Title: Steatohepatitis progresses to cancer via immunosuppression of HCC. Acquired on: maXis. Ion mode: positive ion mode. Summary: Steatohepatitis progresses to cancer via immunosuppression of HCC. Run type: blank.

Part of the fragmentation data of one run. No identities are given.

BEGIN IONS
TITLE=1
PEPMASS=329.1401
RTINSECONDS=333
79.0545 65
86.0618 63
107.0374 65
114.0381 188
114.0535 188
123.0397 63
125.0726 73
126.0586 91
146.0844 65
147.0760 105
158.0676 59
160.0435 999
161.0706 91
161.0916 306
162.0500 67
163.1087 61
174.0693 65
189.0896 75
191.0827 136
201.0774 89
202.1224 126
221.1299 67
227.1556 71
236.1491 77
238.0852 65
298.1188 65
314.0778 109
327.1545 115
END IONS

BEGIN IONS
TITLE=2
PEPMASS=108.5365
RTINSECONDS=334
77.9980 296
87.0049 999
94.9779 307
96.0088 746
98.0135 241
105.8850 176
END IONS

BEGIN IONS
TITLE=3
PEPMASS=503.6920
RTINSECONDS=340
106.0660 227
108.0438 104
115.0221 123
148.0034 101
150.0624 107
160.0439 999
161.0902 303
162.9623 169
163.0421 110
163.1101 156
187.1113 101
201.0651 156
238.0975 129
246.9362 116
265.1584 104
333.0994 242
374.2009 113
404.1406 116
449.5222 101
454.8865 193
470.9062 107
485.6860 113
488.9696 120
491.1924 104
493.1859 123
493.3499 165
494.9291 116
496.6731 116
END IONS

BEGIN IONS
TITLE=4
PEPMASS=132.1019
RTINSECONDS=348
86.0951 999
87.1002 116
113.9632 132
120.0240 83
132.1001 791
END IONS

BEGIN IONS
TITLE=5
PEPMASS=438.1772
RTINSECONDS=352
98.0611 145
106.0666 196
115.0383 166
125.0707 179
136.0485 136
143.0832 234
144.0609 145
150.0619 187
160.0419 999
161.0419 136
161.0888 153
163.1098 515
172.0950 149
173.0765 132
175.0695 153
201.0695 183
211.0881 170
220.1277 221
239.1054 157
241.1190 196
259.0696 166
294.9995 179
334.1649 145
351.1635 157
379.3767 140
382.0935 136
390.9043 140
413.2135 191
END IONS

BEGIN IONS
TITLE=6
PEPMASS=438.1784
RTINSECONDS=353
78.0346 149
100.0752 159
105.0293 154
114.0324 263
114.0537 313
125.0716 333
150.0582 214
155.0798 149
160.0409 999
161.0935 661
162.0365 154
163.1104 422
171.1145 149
173.0718 179
174.0515 169
191.0300 159
202.0475 194
202.1310 149
209.1933 184
271.1232 154
314.1161 194
334.8780 154
349.0828 244
388.2000 154
394.6772 164
399.9219 199
428.1541 159
436.2463 229
END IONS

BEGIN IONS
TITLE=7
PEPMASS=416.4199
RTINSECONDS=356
101.0737 74
105.0364 76
106.0658 127
114.0562 269
115.0636 136
118.0649 76
125.0694 119
126.0595 95
145.0874 131
146.0612 119
150.0558 170
160.0433 999
161.0473 93
161.0928 322
163.1066 278
175.0940 81
191.0844 87
213.0685 102
233.0643 89
242.0606 72
255.1149 119
259.1247 83
333.0995 146
333.1610 87
334.0988 106
335.1175 91
336.1553 83
342.0721 76
END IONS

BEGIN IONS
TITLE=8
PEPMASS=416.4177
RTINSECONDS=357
80.0488 201
87.0260 194
91.0526 165
106.0672 278
114.0375 157
114.0546 216
116.0712 161
125.0677 165
137.0759 209
144.0675 154
160.0147 150
160.0408 999
161.0444 150
161.0976 245
162.0417 124
163.1095 143
179.0745 165
187.0468 135
201.0662 245
215.9992 139
220.1292 318
315.0998 132
323.2293 143
333.0890 333
334.0858 135
353.1740 157
353.2030 124
409.6730 128
END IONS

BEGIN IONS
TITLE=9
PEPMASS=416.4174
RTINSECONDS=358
98.0578 102
106.0666 161
107.0684 118
114.0365 208
116.0394 102
125.0698 118
126.0558 192
139.0849 102
143.0780 118
160.0441 999
161.0792 152
162.0999 180
163.0884 158
163.1087 410
185.0725 146
189.0784 112
191.0743 109
200.1067 118
227.0915 105
247.1035 140
249.0117 102
249.0980 102
269.8616 105
280.1225 133
333.0833 245
334.0873 130
361.1376 121
381.6775 105
END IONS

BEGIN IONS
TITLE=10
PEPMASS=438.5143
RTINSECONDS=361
81.0690 137
106.0681 170
114.0591 170
125.0620 142
133.0242 142
144.0647 166
160.0432 999
161.0910 417
163.0919 147
165.0858 185
203.1084 133
210.0871 133
211.1053 133
226.9767 166
228.1161 180
259.0828 137
276.0667 151
293.1349 298
333.0820 166
335.1501 185
336.1342 137
336.7059 142
339.2231 161
351.1609 265
355.8852 147
363.1645 156
385.1542 137
401.8908 156
END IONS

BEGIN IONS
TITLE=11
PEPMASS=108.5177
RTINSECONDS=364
87.0043 53
95.0129 80
96.0094 270
97.5165 85
98.5119 999
99.5155 96
END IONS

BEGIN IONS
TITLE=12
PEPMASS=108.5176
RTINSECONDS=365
86.0060 140
87.0073 217
97.5145 199
98.5132 999
END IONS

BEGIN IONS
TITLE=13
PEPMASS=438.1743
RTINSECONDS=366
98.0575 138
102.0547 147
105.0325 226
106.0639 203
114.0381 207
125.0695 350
126.0548 129
143.0806 175
144.0631 313
155.0880 166
158.0896 180
160.0423 999
161.0441 267
161.0932 534
163.1092 157
169.0821 152
173.0720 239
295.1520 166
295.9756 134
341.6533 230
348.1201 147
351.1739 152
353.2372 134
387.8113 166
387.9663 189
392.0497 134
393.6566 157
415.1979 134
END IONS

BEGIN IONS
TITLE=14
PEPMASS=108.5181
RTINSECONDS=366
86.0296 95
87.0042 305
97.5151 176
98.4894 123
98.5123 999
END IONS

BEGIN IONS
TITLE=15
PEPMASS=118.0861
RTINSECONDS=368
113.9659 61
118.0869 999
END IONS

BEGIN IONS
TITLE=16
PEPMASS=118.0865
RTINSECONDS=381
106.0228 106
118.0856 999
END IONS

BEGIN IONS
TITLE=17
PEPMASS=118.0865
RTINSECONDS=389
98.0181 112
118.0855 999
END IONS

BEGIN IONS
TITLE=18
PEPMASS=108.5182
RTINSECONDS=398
86.0097 365
87.0033 643
90.9023 192
96.0105 999
97.0098 288
END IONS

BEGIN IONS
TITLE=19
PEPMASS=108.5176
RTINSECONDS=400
87.0032 164
89.5059 103
96.0080 87
97.5130 96
98.5125 999
100.2260 55
END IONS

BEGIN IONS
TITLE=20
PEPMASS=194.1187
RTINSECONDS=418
90.9469 60
116.9823 52
118.9567 72
135.0444 292
140.9786 52
152.9478 54
153.9319 52
154.9664 69
166.1320 94
194.1212 999
END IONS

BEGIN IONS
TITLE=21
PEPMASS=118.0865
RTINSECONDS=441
105.5180 179
118.0858 999
END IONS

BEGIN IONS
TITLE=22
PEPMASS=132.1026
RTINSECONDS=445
86.0959 999
109.0211 96
110.9126 67
132.1036 874
END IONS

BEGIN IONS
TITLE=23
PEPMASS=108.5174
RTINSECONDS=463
87.0047 999
96.0040 738
105.0116 415
END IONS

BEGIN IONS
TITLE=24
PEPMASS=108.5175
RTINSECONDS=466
86.0114 281
87.0036 999
95.0117 125
END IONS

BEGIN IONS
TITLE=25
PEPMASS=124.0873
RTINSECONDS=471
84.9572 299
124.0859 999
END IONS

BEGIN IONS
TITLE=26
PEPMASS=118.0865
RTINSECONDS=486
108.0120 156
118.0846 999
END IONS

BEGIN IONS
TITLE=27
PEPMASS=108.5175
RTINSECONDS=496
86.9874 133
87.0043 999
96.0100 612
END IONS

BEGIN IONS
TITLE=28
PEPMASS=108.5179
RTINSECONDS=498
86.0258 346
87.0041 999
93.0210 373
96.0111 906
END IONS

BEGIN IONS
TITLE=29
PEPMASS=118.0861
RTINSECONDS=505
96.5137 125
108.5196 100
118.0886 999
END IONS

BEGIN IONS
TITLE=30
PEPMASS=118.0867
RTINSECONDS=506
108.0125 122
118.0875 999
END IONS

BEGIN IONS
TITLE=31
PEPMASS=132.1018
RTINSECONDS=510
86.0954 809
90.9479 55
110.0262 60
132.1034 999
END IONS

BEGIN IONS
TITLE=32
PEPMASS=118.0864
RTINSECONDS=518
117.9600 115
118.0872 999
END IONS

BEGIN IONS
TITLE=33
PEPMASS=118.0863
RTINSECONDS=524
116.9544 104
117.0752 63
117.9580 106
117.9811 96
118.0865 999
END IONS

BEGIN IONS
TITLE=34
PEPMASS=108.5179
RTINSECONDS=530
87.0025 999
89.9592 136
96.0096 836
97.0125 236
99.0115 291
END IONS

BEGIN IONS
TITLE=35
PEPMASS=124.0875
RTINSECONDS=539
83.0581 64
84.9596 103
90.9464 71
124.0892 999
END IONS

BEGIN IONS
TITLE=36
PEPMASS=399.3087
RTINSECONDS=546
110.0708 73
124.9977 41
160.0765 137
215.9996 89
216.9080 57
230.8410 70
236.0048 67
249.1045 115
265.9568 57
271.0819 83
274.0150 80
291.0224 80
297.0780 67
310.3665 51
319.1041 64
319.1898 35
339.2175 175
346.0139 41
346.2173 77
356.0967 80
381.1196 93
382.2842 64
396.9728 45
399.3058 999
END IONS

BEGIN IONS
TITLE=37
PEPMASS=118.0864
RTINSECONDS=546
97.0092 108
118.0867 999
END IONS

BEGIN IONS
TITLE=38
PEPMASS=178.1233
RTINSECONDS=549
83.0868 82
92.0558 75
119.0506 105
158.9642 52
171.9486 75
178.1246 999
END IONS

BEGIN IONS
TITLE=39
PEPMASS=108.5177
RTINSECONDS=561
86.0060 412
86.9901 549
87.0085 999
96.0142 812
99.0116 437
END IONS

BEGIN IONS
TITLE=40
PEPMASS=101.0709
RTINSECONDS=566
89.0028 234
101.0696 999
END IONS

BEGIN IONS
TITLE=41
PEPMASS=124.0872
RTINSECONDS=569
123.0433 44
123.0916 125
123.9663 27
124.0401 240
124.0876 999
END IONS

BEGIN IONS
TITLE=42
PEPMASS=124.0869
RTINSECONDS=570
123.0464 36
123.0937 77
124.0406 224
124.0864 999
END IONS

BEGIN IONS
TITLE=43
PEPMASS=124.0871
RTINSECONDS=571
80.0512 58
124.0879 999
END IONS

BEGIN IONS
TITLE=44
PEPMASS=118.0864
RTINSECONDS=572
76.9318 70
113.9679 70
118.0882 999
END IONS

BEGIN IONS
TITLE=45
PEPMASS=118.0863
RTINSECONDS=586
89.9227 88
118.0869 999
END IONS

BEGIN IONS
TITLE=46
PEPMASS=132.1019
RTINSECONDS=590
86.0969 666
87.1005 67
113.9672 67
132.1001 999
END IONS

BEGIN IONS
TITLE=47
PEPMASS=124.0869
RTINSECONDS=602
107.0615 30
124.0874 999
END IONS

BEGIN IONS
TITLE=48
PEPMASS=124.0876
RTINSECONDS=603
84.9627 43
124.0869 999
END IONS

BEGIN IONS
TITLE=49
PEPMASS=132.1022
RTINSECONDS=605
86.0958 671
115.9642 55
118.0182 73
121.9668 40
132.1041 999
END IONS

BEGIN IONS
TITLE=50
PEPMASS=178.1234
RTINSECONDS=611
116.0012 86
119.0485 175
119.9560 96
134.0965 72
148.9809 55
150.1030 86
178.1248 999
END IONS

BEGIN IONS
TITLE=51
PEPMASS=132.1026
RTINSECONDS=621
86.0970 701
116.9605 45
132.1037 999
END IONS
